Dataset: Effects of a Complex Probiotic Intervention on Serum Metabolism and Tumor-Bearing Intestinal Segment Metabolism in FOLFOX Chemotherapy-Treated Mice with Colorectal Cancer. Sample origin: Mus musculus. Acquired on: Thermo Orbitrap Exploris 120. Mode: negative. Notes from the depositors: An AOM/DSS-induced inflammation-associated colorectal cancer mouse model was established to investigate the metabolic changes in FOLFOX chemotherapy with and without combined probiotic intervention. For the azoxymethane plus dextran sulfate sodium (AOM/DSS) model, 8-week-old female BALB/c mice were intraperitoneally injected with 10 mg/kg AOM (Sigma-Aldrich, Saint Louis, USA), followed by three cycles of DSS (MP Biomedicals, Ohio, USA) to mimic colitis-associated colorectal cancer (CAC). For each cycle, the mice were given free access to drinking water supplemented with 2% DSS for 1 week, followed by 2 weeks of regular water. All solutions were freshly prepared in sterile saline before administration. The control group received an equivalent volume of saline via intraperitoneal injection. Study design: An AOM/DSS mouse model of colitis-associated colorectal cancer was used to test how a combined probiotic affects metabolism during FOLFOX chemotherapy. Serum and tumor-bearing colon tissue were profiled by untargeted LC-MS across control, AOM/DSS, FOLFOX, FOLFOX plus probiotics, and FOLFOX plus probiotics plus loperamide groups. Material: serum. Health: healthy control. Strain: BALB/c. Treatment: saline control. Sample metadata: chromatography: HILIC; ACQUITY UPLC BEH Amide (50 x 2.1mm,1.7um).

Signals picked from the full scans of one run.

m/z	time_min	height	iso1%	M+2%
518.002	0.93	1.5e6	16	11
669.019	0.93	1.4e6	24	19
533.976	0.93	6.5e5	17	-
527.048	0.93	6.0e5	-	-
889.039	0.93	4.8e5	26	-
285.963	0.93	4.6e5	-	-
139.001	0.93	4.4e5	-	-
1009.703	0.93	3.8e5	56	-
857.090	0.93	3.1e5	-	-
886.547	0.93	2.6e5	61	-
296.955	0.93	2.3e5	-	-
631.055	0.93	2.1e5	-	-
331.248	0.93	2.0e5	-	-
287.961	0.93	1.9e5	-	-
456.990	0.93	1.8e5	-	-
380.173	0.93	1.8e5	-	-
521.032	0.93	1.5e5	-	-
860.534	0.93	1.3e5	-	-
72.561	0.93	1.3e5	-	-
377.052	0.93	1.2e5	-	-
70.786	0.93	1.1e5	-	-
794.585	0.93	9.1e4	-	-
502.028	0.95	1.0e6	14	-
281.088	0.95	6.4e5	-	-
1006.619	0.95	2.9e5	-	-
186.987	0.95	2.5e5	-	-
324.064	0.95	2.4e5	-	-
1002.589	0.95	2.2e5	-	-
254.989	0.95	2.0e5	-	-
383.014	0.95	1.9e5	-	-
411.038	0.95	1.8e5	-	-
138.019	0.95	1.8e5	-	-
350.088	0.95	1.5e5	-	-
358.006	0.95	1.4e5	-	-
490.983	0.95	1.3e5	-	-
118.992	0.95	1.2e5	-	-
389.031	0.95	1.1e5	-	-
838.972	0.95	1.1e5	-	-
499.053	0.95	1.1e5	-	-
374.981	0.95	1.1e5	-	-
475.009	0.95	9.8e4	-	-
137.010	0.95	9.7e4	-	-
279.034	0.96	7.0e5	-	-
617.271	0.96	7.0e5	-	-
205.069	0.96	5.8e5	-	-
118.059	0.96	3.6e5	-	-
602.979	0.96	2.3e5	-	-
407.006	0.96	1.1e5	-	-
515.027	0.96	1.1e5	-	-
192.050	0.96	1.0e5	-	-
83.025	0.96	9.5e4	-	-
281.013	0.96	8.1e4	-	-
424.086	0.97	3.4e5	-	-
382.113	0.97	3.2e5	-	-
205.159	0.97	2.9e5	-	-
618.953	0.97	2.2e5	-	-
355.019	0.97	1.7e5	-	-
171.052	0.97	1.7e5	-	-
294.928	0.97	1.7e5	-	-
366.985	0.97	1.4e5	-	-
641.088	0.97	1.4e5	-	-
407.980	0.97	1.3e5	-	-
239.059	0.97	1.2e5	-	-
116.071	0.97	1.1e5	-	-
528.050	0.97	1.1e5	-	-
337.075	0.97	1.0e5	-	-
390.954	0.97	1.0e5	-	-
858.619	0.97	9.0e4	-	-
194.045	0.98	2.0e5	-	-
314.063	0.98	1.7e5	-	-
440.060	0.98	1.6e5	-	-
382.959	0.98	1.5e5	-	-
206.012	0.98	1.5e5	-	-
103.040	0.98	1.4e5	-	-
323.088	0.98	1.4e5	-	-
295.007	0.98	1.3e5	-	-
106.041	0.98	1.2e5	-	-
344.984	0.98	1.0e5	-	-
179.996	0.98	9.7e4	-	-
126.019	0.98	9.2e4	-	-
583.223	0.99	5.3e5	-	-
290.087	0.99	1.5e5	-	-
221.066	0.99	1.1e5	-	-
467.936	0.99	1.0e5	-	-
417.320	0.99	1.0e5	-	-
433.279	0.99	8.8e4	-	-
130.066	0.99	7.5e4	-	-
95.025	0.99	7.5e4	-	-
202.071	1.00	6.6e5	-	-
473.201	1.00	2.7e5	-	-
265.066	1.00	1.5e5	-	-
863.562	1.00	1.4e5	-	-
398.933	1.00	1.2e5	-	-
296.984	1.00	1.1e5	-	-
751.544	1.00	9.6e4	-	-
329.010	1.00	7.7e4	-	-
149.027	1.01	5.0e5	-	-
448.181	1.01	3.6e5	26	-
145.050	1.01	1.6e5	-	-
227.053	1.01	1.3e5	-	-
593.271	1.01	1.2e5	-	-
483.911	1.01	9.8e4	-	-
128.035	1.01	9.5e4	-	-
262.092	1.01	8.8e4	-	-
76.970	1.01	8.2e4	-	-
775.545	1.01	7.8e4	-	-
267.107	1.02	7.7e5	-	-
137.986	1.02	7.6e5	-	-
445.206	1.02	7.2e5	26	-
380.087	1.02	2.7e5	-	-
109.040	1.02	1.6e5	-	-
125.024	1.02	1.3e5	-	-
186.087	1.02	1.1e5	-	-
207.087	1.02	9.3e4	-	-
255.079	1.02	8.0e4	-	-
173.071	1.02	7.1e4	-	-
144.030	1.02	6.0e4	-	-
363.216	1.03	3.7e5	-	-
313.237	1.03	2.7e5	-	-
143.071	1.03	1.4e5	-	-
157.123	1.03	9.7e4	-	-
892.605	1.03	9.1e4	-	-
383.116	1.03	7.7e4	-	-
368.214	1.03	7.2e4	-	-
481.311	1.03	6.5e4	-	-
99.008	1.05	8.2e5	-	-
235.973	1.05	2.7e5	-	-
270.064	1.05	2.1e5	-	-
286.068	1.05	2.1e5	-	-
331.102	1.05	2.0e5	-	-
199.058	1.05	1.5e5	-	-
341.268	1.05	1.4e5	-	-
191.082	1.05	1.0e5	-	-
148.040	1.05	9.3e4	-	-
308.116	1.05	7.8e4	-	-
199.022	1.05	7.1e4	-	-
168.033	1.06	1.1e6	-	-
242.069	1.06	7.6e5	-	-
295.102	1.06	3.2e5	-	-
271.081	1.06	2.2e5	-	-
137.035	1.06	2.0e5	-	-
245.044	1.06	1.4e5	-	-
135.045	1.06	1.1e5	-	-
389.268	1.06	9.6e4	-	-
187.050	1.06	8.7e4	-	-
485.274	1.06	8.7e4	-	-
226.047	1.06	8.3e4	-	-
870.677	1.06	7.9e4	-	-
153.016	1.06	7.6e4	-	-
156.990	1.07	1.1e6	-	-
146.965	1.07	1.0e6	-	-
147.066	1.07	3.4e5	-	-
162.939	1.07	1.6e5	-	-
143.991	1.07	1.4e5	-	-
223.020	1.07	1.2e5	-	-
324.073	1.07	9.8e4	-	-
517.256	1.07	8.6e4	-	-
299.078	1.07	8.4e4	-	-
257.238	1.07	8.3e4	-	-
258.178	1.07	7.8e4	-	-
289.043	1.07	6.8e4	-	-
217.002	1.08	1.4e6	8	-
555.316	1.08	4.5e5	30	-
327.092	1.08	4.0e5	-	-
159.029	1.08	4.0e5	-	-
201.025	1.08	2.9e5	-	-
193.050	1.08	2.7e5	-	-
354.118	1.08	2.0e5	-	-
473.287	1.08	1.6e5	-	-
475.246	1.08	1.5e5	-	-
253.071	1.08	1.4e5	-	-
429.284	1.08	1.4e5	-	-
870.618	1.08	1.1e5	-	-
186.113	1.08	1.1e5	-	-
364.220	1.08	1.0e5	-	-
297.242	1.08	9.6e4	-	-
162.055	1.08	9.6e4	-	-
236.078	1.08	9.2e4	-	-
232.924	1.08	8.8e4	-	-
489.261	1.08	8.3e4	-	-
315.107	1.08	8.2e4	-	-
172.990	1.08	8.2e4	-	-
858.517	1.08	6.2e4	-	-
377.268	1.09	2.0e6	26	4
405.284	1.09	3.7e5	-	-
846.621	1.09	3.5e5	-	-
212.040	1.09	3.4e5	-	-
433.316	1.09	2.5e5	-	-
459.271	1.09	2.4e5	-	-
478.292	1.09	2.1e5	-	-
431.300	1.09	1.7e5	-	-
167.034	1.09	1.6e5	-	-
154.036	1.09	1.5e5	-	-
865.639	1.09	1.3e5	-	-
251.058	1.09	1.3e5	-	-
191.001	1.09	1.3e5	-	-
158.988	1.09	1.2e5	-	-
473.256	1.09	1.2e5	-	-
873.699	1.09	1.0e5	-	-
184.051	1.09	7.5e4	-	-
299.097	1.10	1.6e6	11	-
527.321	1.10	1.2e6	29	-
541.336	1.10	8.4e5	30	-
239.076	1.10	2.5e5	-	-
362.204	1.10	1.6e5	-	-
511.253	1.10	1.0e5	-	-
195.050	1.10	8.3e4	-	-
791.471	1.10	6.3e4	-	-
325.064	1.11	7.0e5	-	-
331.077	1.11	6.8e5	-	-
119.034	1.11	5.8e5	-	-
111.019	1.11	5.5e5	-	-
163.060	1.11	2.9e5	-	-
188.034	1.11	2.0e5	-	-
223.081	1.11	2.0e5	-	-
177.022	1.11	1.9e5	-	-
341.038	1.11	1.8e5	-	-
135.066	1.11	1.6e5	-	-
424.196	1.11	1.5e5	-	-
361.124	1.11	1.4e5	-	-
421.162	1.11	1.3e5	-	-
132.946	1.11	1.3e5	-	-
248.972	1.11	8.0e4	-	-
301.201	1.11	7.3e4	-	-
491.372	1.11	6.7e4	-	-
236.092	1.12	1.6e6	17	-
303.082	1.12	9.2e5	13	-
290.142	1.12	4.3e5	-	-
116.972	1.12	3.8e5	-	-
301.020	1.12	3.4e5	-	-
125.900	1.12	2.2e5	-	-
476.277	1.12	2.1e5	-	-
316.993	1.12	2.0e5	-	-
246.980	1.12	1.5e5	-	-
276.127	1.12	1.5e5	-	-
480.160	1.12	1.5e5	-	-
118.969	1.12	1.4e5	-	-
277.058	1.12	1.2e5	-	-
218.025	1.12	1.2e5	-	-
339.253	1.12	1.2e5	-	-
448.134	1.12	1.1e5	-	-
116.050	1.12	1.0e5	-	-
114.019	1.12	8.8e4	-	-
226.995	1.13	1.2e6	-	-
119.946	1.13	9.7e5	-	-
111.019	1.13	9.4e5	-	-
226.011	1.13	6.9e5	-	-
361.201	1.13	6.9e5	-	-
228.992	1.13	4.3e5	-	-
487.130	1.13	4.2e5	-	-
208.985	1.13	3.4e5	-	-
135.920	1.13	3.3e5	-	-
121.943	1.13	3.3e5	-	-
110.024	1.13	2.7e5	-	-
367.044	1.13	2.6e5	-	-
142.998	1.13	2.5e5	-	-
237.123	1.13	2.0e5	-	-
605.269	1.13	1.9e5	-	-
198.017	1.13	1.6e5	-	-
137.917	1.13	1.6e5	-	-
517.388	1.13	1.6e5	-	-
286.771	1.13	1.4e5	-	-
244.058	1.13	1.4e5	-	-
171.888	1.13	1.3e5	-	-
192.958	1.13	1.3e5	-	-
210.982	1.13	1.2e5	-	-
302.745	1.13	1.2e5	-	-
262.024	1.13	1.1e5	-	-
363.252	1.13	9.8e4	-	-
160.024	1.13	9.7e4	-	-
519.403	1.13	9.0e4	-	-
82.954	1.13	9.0e4	-	-
337.068	1.13	8.8e4	-	-
182.003	1.13	8.8e4	-	-
261.054	1.13	7.9e4	-	-
326.186	1.13	6.4e4	-	-
135.970	1.13	5.9e4	-	-
110.898	1.15	1.5e6	-	-
134.894	1.15	1.4e6	-	-
199.037	1.15	1.2e6	-	-
214.020	1.15	8.0e5	19	37
200.056	1.15	6.1e5	-	-
183.006	1.15	4.3e5	-	-
123.902	1.15	4.1e5	-	-
796.542	1.15	3.4e5	46	-
369.059	1.15	2.8e5	-	-
209.948	1.15	2.5e5	-	-
150.886	1.15	2.2e5	-	-
850.486	1.15	2.1e5	-	-
152.883	1.15	2.0e5	-	-
135.894	1.15	2.0e5	-	-
395.098	1.15	1.8e5	-	-
166.860	1.15	1.8e5	-	-
300.747	1.15	1.7e5	-	-
297.073	1.15	1.6e5	-	-
866.461	1.15	1.5e5	-	-
403.188	1.15	1.5e5	-	-
168.857	1.15	1.5e5	-	-
881.516	1.15	1.5e5	-	-
284.774	1.15	1.4e5	-	-
182.834	1.15	1.3e5	-	-
878.516	1.15	1.3e5	-	-
880.520	1.15	1.2e5	-	-
898.539	1.15	1.2e5	-	-
152.035	1.15	1.1e5	-	-
316.721	1.15	1.1e5	-	-
894.490	1.15	1.1e5	-	-
398.103	1.15	1.1e5	-	-
432.222	1.15	9.6e4	-	-
169.833	1.15	9.6e4	-	-
173.885	1.15	9.2e4	-	-
792.528	1.16	2.0e6	50	50
427.260	1.16	1.8e6	29	30
284.088	1.16	1.7e6	13	-
413.245	1.16	1.7e6	30	26
820.559	1.16	1.6e6	50	49
369.227	1.16	8.3e5	25	-
96.922	1.16	5.0e5	-	-
405.203	1.16	4.7e5	23	30
816.529	1.16	4.1e5	48	-
201.034	1.16	3.6e5	-	-
818.542	1.16	3.5e5	-	-
452.277	1.16	3.5e5	19	-
112.895	1.16	3.2e5	-	-
231.027	1.16	3.0e5	-	-
144.869	1.16	2.5e5	-	-
768.528	1.16	2.1e5	59	-
241.011	1.16	2.0e5	-	-
737.533	1.16	1.6e5	-	-
850.645	1.16	1.5e5	-	-
852.488	1.16	1.4e5	-	-
254.068	1.16	1.4e5	-	-
164.839	1.16	1.4e5	-	-
833.628	1.16	1.3e5	-	-
397.176	1.16	1.2e5	-	-
533.250	1.16	1.2e5	-	-
211.000	1.16	1.2e5	-	-
182.929	1.16	1.2e5	-	-
868.460	1.16	1.1e5	-	-
391.069	1.16	1.1e5	-	-
409.090	1.16	9.1e4	-	-
465.356	1.16	9.1e4	-	-
508.339	1.16	8.4e4	-	-
443.315	1.16	7.5e4	-	-
493.388	1.16	7.2e4	-	-
320.064	1.17	1.4e6	9	30
307.083	1.17	5.2e5	-	-
136.891	1.17	3.9e5	-	-
222.025	1.17	3.5e5	-	-
840.528	1.17	2.4e5	34	58
146.866	1.17	2.2e5	-	-
401.099	1.17	1.8e5	-	-
162.842	1.17	1.4e5	-	-
306.086	1.17	1.3e5	-	-
252.053	1.17	8.2e4	-	-
253.018	1.18	4.1e5	-	-
257.077	1.18	3.6e5	-	-
437.157	1.18	1.2e5	-	-
136.862	1.18	6.7e4	-	-
97.965	1.19	1.3e5	-	-
330.480	1.21	2.0e5	-	-
301.981	1.21	1.8e5	-	-
515.991	1.22	2.3e5	-	-
409.984	1.22	1.6e5	-	-
781.671	1.22	1.6e5	-	-
551.326	1.22	1.4e5	-	-
392.074	1.22	1.4e5	-	-
799.339	1.22	1.2e5	-	-
331.478	1.22	1.1e5	-	-
407.987	1.22	9.9e4	-	-
622.662	1.22	9.7e4	-	-
142.972	1.23	8.8e5	-	-
195.975	1.23	7.3e5	-	-
839.334	1.23	4.8e5	-	-
193.978	1.23	4.8e5	-	-
308.072	1.23	4.3e5	-	-
693.333	1.23	3.7e5	-	-
144.969	1.23	3.0e5	-	-
834.675	1.23	2.7e5	-	-
871.341	1.23	2.7e5	-	-
945.340	1.23	2.5e5	-	-
802.002	1.23	2.4e5	-	-
801.336	1.23	2.3e5	-	-
497.657	1.23	2.3e5	-	-
354.984	1.23	2.1e5	-	-
605.661	1.23	2.1e5	-	-
552.658	1.23	2.1e5	-	-
517.322	1.23	2.0e5	-	-
1036.340	1.23	1.8e5	-	-
356.097	1.23	1.8e5	-	-
657.997	1.23	1.7e5	-	-
606.326	1.23	1.7e5	-	-
764.670	1.23	1.6e5	-	-
841.996	1.23	1.5e5	-	-
604.995	1.23	1.5e5	-	-
820.335	1.23	1.5e5	-	-
208.934	1.23	1.5e5	-	-
464.985	1.23	1.3e5	-	-
952.021	1.23	1.3e5	-	-
303.978	1.23	1.3e5	-	-
